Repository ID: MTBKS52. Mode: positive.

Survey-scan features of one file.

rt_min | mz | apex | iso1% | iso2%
6.46 | 112.958 | 2.1e1 | - | -
6.46 | 156.968 | 1.5e1 | - | -
6.46 | 111.516 | 1.4e1 | - | -
6.47 | 258.895 | 1.5e1 | - | -
6.48 | 114.971 | 2.4e1 | - | -
6.48 | 145.933 | 2.0e1 | - | -
6.48 | 139.989 | 1.8e1 | - | -
6.49 | 269.140 | 1.6e1 | - | -
6.51 | 112.017 | 3.8e1 | - | -
6.51 | 184.983 | 1.6e1 | - | -
6.52 | 171.992 | 2.7e1 | - | -
6.52 | 156.971 | 2.2e1 | - | -
6.54 | 112.954 | 1.4e1 | - | -
6.55 | 558.311 | 1.1e1 | - | -
6.58 | 156.964 | 1.8e1 | - | -
6.58 | 142.970 | 1.4e1 | - | -
6.59 | 141.001 | 1.2e1 | - | -
6.60 | 800.295 | 1.7e1 | - | -
6.60 | 315.221 | 2.6e1 | - | -
6.60 | 159.963 | 2.2e1 | - | -
6.61 | 143.960 | 2.0e1 | - | -
6.61 | 567.310 | 1.1e1 | - | -
6.62 | 241.881 | 2.2e1 | - | -
6.64 | 126.967 | 1.0e1 | - | -
6.65 | 115.965 | 2.8e1 | - | -
6.65 | 139.986 | 2.4e1 | - | -
6.65 | 111.516 | 1.3e1 | - | -
6.66 | 145.925 | 1.2e1 | - | -
6.67 | 111.522 | 1.3e1 | - | -
6.72 | 154.993 | 3.0e1 | - | -
6.72 | 258.883 | 1.7e1 | - | -
6.73 | 182.977 | 2.3e1 | - | -
6.74 | 186.957 | 6.3e1 | - | -
6.76 | 159.966 | 2.1e1 | - | -
6.76 | 112.960 | 1.8e1 | - | -
6.76 | 117.934 | 1.1e1 | - | -
6.76 | 154.989 | 2.8e1 | - | -
6.76 | 158.001 | 1.3e1 | - | -
6.80 | 171.992 | 2.2e1 | - | -
6.82 | 140.993 | 1.5e1 | - | -
6.82 | 141.959 | 6.6e1 | - | -
6.82 | 145.935 | 1.8e1 | - | -
6.86 | 169.978 | 2.6e1 | - | -
6.86 | 114.971 | 2.0e1 | - | -
6.88 | 143.957 | 2.0e1 | - | -
6.92 | 241.889 | 1.8e1 | - | -
6.93 | 111.983 | 3.4e1 | - | -
6.94 | 112.958 | 1.3e1 | - | -
6.95 | 100.508 | 3.0e1 | - | -
6.95 | 117.962 | 1.2e1 | - | -
6.97 | 143.960 | 2.5e1 | - | -
6.97 | 236.937 | 1.3e1 | - | -
6.99 | 112.014 | 4.2e1 | - | -
7.04 | 139.988 | 3.0e1 | - | -
7.04 | 112.961 | 1.8e1 | - | -
7.04 | 258.889 | 1.5e1 | - | -
7.04 | 159.965 | 2.4e1 | - | -
7.04 | 184.983 | 2.4e1 | - | -
7.04 | 497.155 | 1.4e1 | - | -
7.05 | 140.996 | 1.3e1 | - | -
7.06 | 156.970 | 1.7e1 | - | -
7.06 | 301.255 | 1.7e1 | - | -
7.06 | 111.519 | 1.5e1 | - | -
7.07 | 169.982 | 3.3e1 | - | -
7.08 | 169.977 | 2.8e1 | - | -
7.08 | 114.973 | 1.8e1 | - | -
7.09 | 182.976 | 2.6e1 | - | -
7.09 | 112.519 | 1.2e1 | - | -
7.11 | 111.521 | 1.2e1 | - | -
7.13 | 149.132 | 2.1e1 | - | -
7.14 | 195.138 | 6.5e1 | - | -
7.14 | 176.974 | 1.2e1 | - | -
7.14 | 117.934 | 1.0e1 | - | -
7.15 | 383.154 | 4.3e1 | - | -
7.15 | 710.371 | 3.5e1 | - | -
7.15 | 710.363 | 3.1e1 | - | -
7.15 | 303.887 | 1.4e1 | - | -
7.16 | 171.996 | 2.0e1 | - | -
7.17 | 266.062 | 3.7e1 | - | -
7.17 | 115.963 | 2.8e1 | - | -
7.18 | 145.937 | 2.8e1 | - | -
7.20 | 131.972 | 1.3e1 | - | -
7.26 | 112.016 | 4.3e1 | - | -
7.27 | 171.992 | 2.0e1 | - | -
7.28 | 145.932 | 2.4e1 | - | -
7.30 | 112.517 | 1.3e1 | - | -
7.31 | 143.960 | 1.8e1 | - | -
7.31 | 258.890 | 1.6e1 | - | -
7.31 | 100.013 | 1.0e1 | - | -
7.35 | 149.951 | 1.4e1 | - | -
7.36 | 156.962 | 1.7e1 | - | -
7.37 | 169.980 | 3.2e1 | - | -
7.37 | 115.963 | 2.8e1 | - | -
7.37 | 139.989 | 2.7e1 | - | -
7.38 | 401.187 | 1.6e1 | - | -
7.39 | 117.961 | 1.7e1 | - | -
7.41 | 241.882 | 2.0e1 | - | -
7.41 | 114.972 | 1.5e1 | - | -
7.42 | 159.966 | 2.0e1 | - | -
7.42 | 115.967 | 2.6e1 | - | -
